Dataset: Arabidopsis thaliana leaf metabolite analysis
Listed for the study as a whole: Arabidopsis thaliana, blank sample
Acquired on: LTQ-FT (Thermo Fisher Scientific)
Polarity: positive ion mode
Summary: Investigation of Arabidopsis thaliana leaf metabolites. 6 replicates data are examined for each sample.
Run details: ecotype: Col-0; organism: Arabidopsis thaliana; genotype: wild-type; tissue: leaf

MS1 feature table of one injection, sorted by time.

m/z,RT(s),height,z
953.440,1931,1.5e4,-
235.183,1932,3.0e4,-
311.995,1932,2.2e4,-
818.415,1932,9.0e3,-
609.264,1933,8.5e3,-
236.184,1935,2.8e4,-
540.612,1936,1.7e4,-
714.188,1939,2.5e4,-
249.206,1939,1.8e4,-
236.184,1940,2.9e4,-
811.920,1940,2.0e4,-
236.185,1940,8.1e3,-
378.028,1940,6.8e3,-
1139.651,1943,1.7e4,-
249.206,1946,2.1e4,-
409.207,1946,2.1e4,-
1120.728,1946,1.3e4,-
1146.755,1946,1.0e4,-
609.291,1947,1.4e4,-
378.039,1947,1.1e4,-
376.032,1947,9.6e3,-
236.186,1948,6.2e3,-
426.233,1948,4.0e4,-
271.188,1950,1.4e4,-
379.039,1951,1.7e4,-
431.189,1953,1.8e4,-
207.065,1954,2.8e4,-
609.264,1954,9.0e3,-
524.176,1956,2.1e4,-
530.602,1957,2.9e4,-
854.357,1957,2.6e4,-
681.166,1958,2.2e4,-
207.064,1958,1.7e4,-
1101.734,1958,1.2e4,-
530.100,1960,4.5e4,-
1045.203,1960,2.7e4,-
609.292,1961,2.3e4,-
404.095,1961,2.1e4,-
527.103,1961,1.8e4,-
477.059,1961,1.5e4,-
1063.214,1962,3.8e4,1
1075.113,1962,1.1e4,-
980.454,1963,2.7e4,-
235.182,1965,3.8e4,-
249.206,1967,2.5e4,-
980.957,1967,2.0e4,-
393.188,1969,2.0e4,-
377.041,1969,1.8e4,-
309.004,1969,1.4e4,-
436.032,1970,1.4e4,-
609.264,1972,8.7e3,-
949.360,1973,3.2e4,-
341.087,1973,2.7e4,-
225.076,1973,1.4e4,-
530.100,1974,1.7e4,-
207.065,1976,3.8e4,-
524.176,1977,2.8e4,-
736.089,1977,1.8e4,-
436.032,1977,1.7e4,-
714.187,1979,2.1e4,-
1120.728,1980,1.6e4,-
609.264,1984,1.1e4,-
376.031,1986,9.6e3,-
1118.756,1988,6.8e3,-
308.003,1989,1.2e4,-
409.207,1990,1.4e4,-
607.265,1990,1.1e4,-
271.188,1991,1.6e4,-
1139.652,1993,1.2e4,1
404.155,1995,1.9e4,-
249.206,1999,2.7e4,-
235.182,2001,3.5e4,-
426.233,2001,2.5e4,-
609.291,2001,2.0e4,1
540.612,2001,1.6e4,-
607.265,2002,1.3e4,-
308.003,2002,1.3e4,-
1101.644,2002,8.0e3,-
810.386,2003,9.8e3,-
311.995,2005,2.7e4,-
868.374,2006,3.2e4,-
607.265,2008,8.9e3,-
611.287,2012,1.0e4,-
249.206,2013,2.2e4,-
1139.655,2013,1.4e4,-
309.004,2013,1.3e4,-
662.281,2016,1.6e4,-
807.307,2016,1.3e4,-
498.218,2016,1.3e4,-
236.184,2018,3.4e4,-
465.096,2018,2.8e4,-
481.191,2019,2.8e4,-
810.387,2020,9.1e3,-
235.178,2027,2.0e4,-
824.459,2028,2.4e4,-
811.920,2028,2.0e4,-
377.041,2029,2.1e4,-
481.191,2030,1.0e4,-
540.947,2036,2.0e4,-
913.240,2038,2.9e4,1
271.188,2038,1.6e4,-
1139.653,2039,1.8e4,-
379.039,2043,2.9e4,-
742.220,2046,4.3e4,-
913.240,2051,2.4e4,-
589.266,2051,1.9e4,-
811.922,2055,2.3e4,-
1235.229,2056,3.3e4,-
1101.640,2056,2.2e4,-
457.207,2057,4.5e4,-
1123.301,2060,3.7e4,-
1139.654,2061,1.8e4,-
249.206,2069,2.2e4,-
913.245,2071,4.0e4,-
1123.624,2071,3.3e4,1
308.003,2075,1.1e4,-
693.166,2087,3.0e4,-
577.155,2088,1.5e4,-
311.995,2088,2.5e4,-
1120.731,2088,2.2e4,-
609.263,2089,8.8e3,-
380.032,2090,4.3e4,-
236.184,2090,2.8e4,-
711.196,2090,1.8e4,-
1125.630,2090,1.5e4,-
271.188,2091,1.6e4,-
495.207,2093,4.1e4,-
612.192,2093,3.1e4,-
747.174,2093,2.5e4,-
563.140,2093,2.0e4,-
249.206,2096,2.0e4,-
632.284,2097,2.0e4,-
540.612,2097,1.9e4,-
540.947,2099,1.4e4,-
953.433,2101,2.8e4,-
236.184,2105,3.5e4,-
811.920,2105,1.9e4,-
474.234,2106,2.9e4,-
710.193,2106,2.5e4,-
249.206,2107,2.6e4,-
734.317,2107,2.2e4,2
457.207,2108,3.0e4,-
1050.469,2109,4.0e4,1
310.000,2109,1.4e4,-
512.233,2116,2.7e4,-
811.921,2116,1.8e4,-
609.264,2117,1.1e4,-
311.995,2117,2.8e4,-
379.038,2117,2.1e4,-
1139.654,2118,3.8e4,-
1051.474,2122,1.6e4,-
810.889,2122,1.2e4,-
512.234,2123,8.7e3,-
1125.629,2124,9.7e3,-
540.612,2125,1.7e4,-
1078.465,2127,2.6e4,-
607.264,2127,1.4e4,-
236.184,2128,3.4e4,-
380.032,2129,4.4e4,-
249.206,2131,1.9e4,-
811.920,2135,2.3e4,-
311.001,2135,1.4e4,-
202.126,2137,3.0e4,-
741.324,2137,2.3e4,-
376.042,2137,1.6e4,-
540.947,2140,1.9e4,-
379.038,2140,1.5e4,-
236.184,2143,2.2e4,-
1101.764,2147,2.2e4,-
811.917,2152,2.6e4,-
1139.652,2153,3.7e4,-
543.207,2156,3.5e4,-
1103.703,2163,3.1e4,-
1139.650,2164,2.9e4,-
379.039,2177,2.0e4,-
607.265,2183,1.2e4,-
560.234,2186,4.2e4,-
1103.704,2186,4.1e4,-
1139.653,2186,4.1e4,-
380.032,2187,3.0e4,-
609.264,2187,1.3e4,-
308.003,2188,1.4e4,-
376.042,2189,1.9e4,-
1163.562,2190,2.0e4,-
311.001,2190,1.2e4,-
541.262,2191,2.3e4,-
536.307,2191,2.2e4,-
249.206,2191,1.4e4,-
236.184,2194,3.1e4,-
378.027,2194,1.0e4,-
540.612,2197,2.2e4,-
1162.558,2199,3.2e4,-
1140.657,2200,1.7e4,-
607.265,2203,1.8e4,-
236.184,2204,3.0e4,-
609.264,2207,1.1e4,-
811.919,2210,2.2e4,-
1120.728,2210,2.0e4,-
379.038,2211,2.7e4,-
378.039,2212,1.8e4,-
